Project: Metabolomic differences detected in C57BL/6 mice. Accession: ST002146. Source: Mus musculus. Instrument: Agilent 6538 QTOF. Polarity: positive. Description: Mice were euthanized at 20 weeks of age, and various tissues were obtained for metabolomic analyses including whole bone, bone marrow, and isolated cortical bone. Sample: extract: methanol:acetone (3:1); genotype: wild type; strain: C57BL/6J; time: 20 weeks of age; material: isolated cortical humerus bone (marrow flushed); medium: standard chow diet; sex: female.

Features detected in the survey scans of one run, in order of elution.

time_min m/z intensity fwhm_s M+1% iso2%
23.01 1296.682 1.4e3 11 - -
23.01 970.728 1.2e3 16 - -
23.03 734.812 2.9e3 18 39 -
23.03 354.886 2.9e3 14 - -
23.03 954.743 2.6e3 87 - -
23.03 462.862 2.3e3 33 - -
23.03 1022.732 2.2e3 101 - -
23.03 956.744 1.8e3 79 - -
23.03 610.910 1.6e3 19 - -
23.03 609.871 1.6e3 33 - -
23.03 267.113 1.4e3 22 - -
23.03 678.892 1.4e3 25 - -
23.03 1040.732 1.2e3 16 - -
23.05 354.892 3.0e3 71 - -
23.05 116.102 2.8e3 16 - -
23.05 1090.718 2.2e3 82 - -
23.05 412.851 1.9e3 12 - -
23.05 1159.713 1.5e3 35 - -
23.05 507.324 1.5e3 112 - -
23.05 1382.710 1.4e3 15 - -
23.07 886.759 3.2e3 76 49 -
23.07 490.868 2.6e3 8 - -
23.07 844.784 2.4e3 40 - -
23.07 980.756 1.9e3 86 - -
23.07 1049.749 1.8e3 84 - -
23.10 404.912 8.0e3 90 - -
23.10 548.818 2.2e3 35 - -
23.10 228.954 1.9e3 29 - -
23.10 282.271 1.9e3 26 - -
23.10 600.843 1.7e3 16 - -
23.10 1118.739 1.4e3 27 - -
23.10 1092.720 1.4e3 75 - -
23.10 677.859 1.3e3 97 - -
23.12 761.820 2.6e3 14 - -
23.12 718.845 2.4e3 60 - -
23.12 912.771 2.2e3 76 - -
23.12 1064.710 1.8e3 79 - -
23.12 846.784 1.7e3 18 - -
23.12 437.867 1.7e3 12 - -
23.12 860.746 1.7e3 57 - -
23.12 928.731 1.7e3 31 - -
23.12 600.835 1.5e3 16 - -
23.12 998.761 1.4e3 23 - -
23.12 1268.673 1.2e3 49 - -
23.14 336.918 7.6e3 18 - -
23.14 1160.701 1.8e3 34 - -
23.16 750.783 3.3e3 79 - -
23.16 820.772 2.4e3 52 - -
23.16 303.135 2.3e3 79 - -
23.16 1116.732 1.6e3 87 - -
23.19 231.058 2.2e3 20 - -
23.19 616.813 2.1e3 27 - -
23.19 610.902 1.3e3 14 - -
23.19 159.965 1.3e3 8 - -
23.19 1320.696 1.3e3 25 - -
23.19 198.993 1.3e3 26 - -
23.21 744.839 7.0e3 33 - -
23.21 410.854 2.7e3 12 - -
23.21 650.861 1.7e3 26 - -
23.21 1076.773 1.3e3 12 - -
23.23 1134.724 1.4e3 10 - -
23.23 856.821 1.3e3 30 - -
23.26 558.852 4.2e3 110 - -
23.26 295.936 1.3e3 44 - -
23.26 736.840 1.2e3 11 - -
23.26 204.058 1.2e3 25 - -
23.26 385.287 1.2e3 15 - -
23.28 394.883 2.1e3 37 - -
23.28 709.819 2.0e3 27 - -
23.28 1194.752 1.8e3 38 - -
23.28 269.985 1.8e3 40 - -
23.28 229.138 1.5e3 27 - -
23.28 1185.721 1.4e3 87 - -
23.30 666.831 3.5e3 30 - -
23.30 298.965 3.0e3 31 - -
23.30 289.119 3.0e3 10 - -
23.30 412.844 1.7e3 7 - -
23.30 190.039 1.4e3 15 - -
23.32 930.775 1.5e3 12 - -
23.32 413.261 1.4e3 22 - -
23.32 311.002 1.3e3 19 - -
23.35 786.826 2.9e3 87 - -
23.35 499.894 2.3e3 25 - -
23.35 174.143 1.9e3 60 - -
23.35 1008.786 1.8e3 37 - -
23.35 231.053 1.8e3 15 - -
23.37 295.087 2.3e3 11 - -
23.37 888.757 1.9e3 74 - -
23.37 121.964 1.8e3 44 - -
23.37 1075.745 1.4e3 18 - -
23.37 430.382 1.3e3 23 - -
23.37 1294.678 1.2e3 89 - -
23.39 298.971 2.3e3 8 - -
23.39 965.781 1.9e3 91 - -
23.39 1228.690 1.4e3 35 - -
23.39 141.134 1.3e3 11 - -
23.39 1202.720 1.3e3 11 - -
23.39 1212.749 1.2e3 22 - -
23.41 752.785 2.2e3 48 - -
23.41 596.894 1.6e3 30 - -
23.41 173.076 1.5e3 15 - -
23.41 1184.719 1.4e3 59 - -
23.41 926.790 1.3e3 19 - -
23.44 437.183 4.3e3 19 - -
23.44 870.784 3.5e3 76 - -
23.44 897.797 2.3e3 91 - -
23.44 126.969 1.8e3 29 - -
23.44 149.115 1.7e3 12 - -
23.44 600.835 1.5e3 10 - -
23.46 830.796 3.8e3 69 - -
23.46 252.959 1.7e3 35 - -
23.46 329.188 1.3e3 15 - -
23.48 1142.731 2.6e3 71 - -
23.48 1158.706 1.9e3 87 - -
23.48 149.110 1.7e3 61 - -
23.51 490.861 3.3e3 113 - -
23.51 213.144 2.9e3 30 - -
23.51 310.303 2.0e3 74 - -
23.51 1440.681 1.7e3 76 - -
23.51 161.101 1.6e3 8 - -
23.51 881.822 1.2e3 78 - -
23.51 1017.797 1.2e3 10 - -
23.53 694.824 4.4e3 99 - -
23.53 1074.744 2.9e3 87 41 -
23.53 178.154 2.3e3 12 - -
23.53 158.092 1.7e3 25 - -
23.53 199.125 1.5e3 33 - -
23.53 736.849 1.5e3 25 - -
23.53 233.072 1.3e3 12 - -
23.53 153.120 1.2e3 29 - -
23.53 1200.684 1.2e3 16 - -
23.53 982.793 1.2e3 14 - -
23.55 162.996 4.0e3 27 - -
23.55 447.894 3.6e3 15 - -
23.55 1210.715 2.2e3 78 57 -
23.55 609.871 1.8e3 37 - -
23.55 163.125 1.7e3 33 - -
23.55 172.089 1.6e3 30 - -
23.55 218.103 1.3e3 45 - -
23.55 616.813 1.3e3 7 - -
23.55 169.168 1.2e3 11 - -
23.57 626.838 3.7e3 109 - -
23.57 898.785 3.1e3 101 - -
23.57 499.901 2.8e3 101 - -
23.57 872.813 1.9e3 25 - -
23.57 833.816 1.3e3 10 - -
23.60 744.839 7.8e3 18 - -
23.60 166.133 7.0e3 11 - -
23.60 964.773 6.7e3 93 - -
23.60 762.809 3.9e3 108 - -
23.60 854.815 3.5e3 83 - -
23.60 447.901 2.9e3 14 - -
23.60 635.865 2.4e3 10 - -
23.60 369.258 1.9e3 49 - -
23.60 394.876 1.6e3 38 - -
23.60 463.296 1.6e3 53 - -
23.60 1044.793 1.5e3 63 - -
23.60 664.883 1.4e3 23 - -
23.62 948.803 4.1e3 86 - -
23.62 1016.790 3.6e3 87 - -
23.62 354.886 3.2e3 22 - -
23.62 761.829 2.5e3 7 - -
23.62 228.954 2.2e3 20 - -
23.62 1033.772 1.7e3 97 - -
23.62 867.811 1.6e3 44 - -
23.62 1117.735 1.6e3 95 - -
23.62 368.423 1.5e3 15 - -
23.62 1346.691 1.5e3 91 - -
23.62 610.902 1.4e3 11 - -
23.62 871.785 1.3e3 7 - -
23.64 812.830 4.9e3 99 - -
23.64 880.818 4.8e3 74 - -
23.64 938.772 3.4e3 104 - -
23.64 298.971 2.5e3 18 - -
23.64 940.806 2.5e3 56 - -
23.64 259.108 2.3e3 30 - -
23.64 682.803 2.2e3 14 - -
23.64 231.058 2.1e3 8 - -
23.64 1238.713 1.7e3 15 - -
23.64 126.973 1.6e3 33 - -
23.66 896.785 7.9e3 98 - -
23.66 744.848 7.3e3 34 - -
23.66 404.905 7.3e3 14 - -
23.66 1314.735 4.1e3 60 - -
23.66 1152.764 2.9e3 76 - -
23.66 804.838 2.5e3 16 - -
23.66 1034.758 2.3e3 94 - -
23.66 901.797 1.8e3 31 - -
23.66 1252.702 1.3e3 71 104 -
23.66 311.923 1.2e3 20 - -
23.69 1032.761 5.9e3 89 - -
23.69 437.190 4.9e3 27 - -
23.69 1100.748 4.7e3 84 38 46
23.69 703.855 3.7e3 46 48 -
23.69 804.829 2.2e3 71 - -
23.69 1194.745 1.8e3 49 - -
23.69 317.116 1.7e3 101 - -
23.69 772.850 1.6e3 29 - -
23.69 995.798 1.4e3 22 - -
23.69 333.150 1.4e3 27 - -
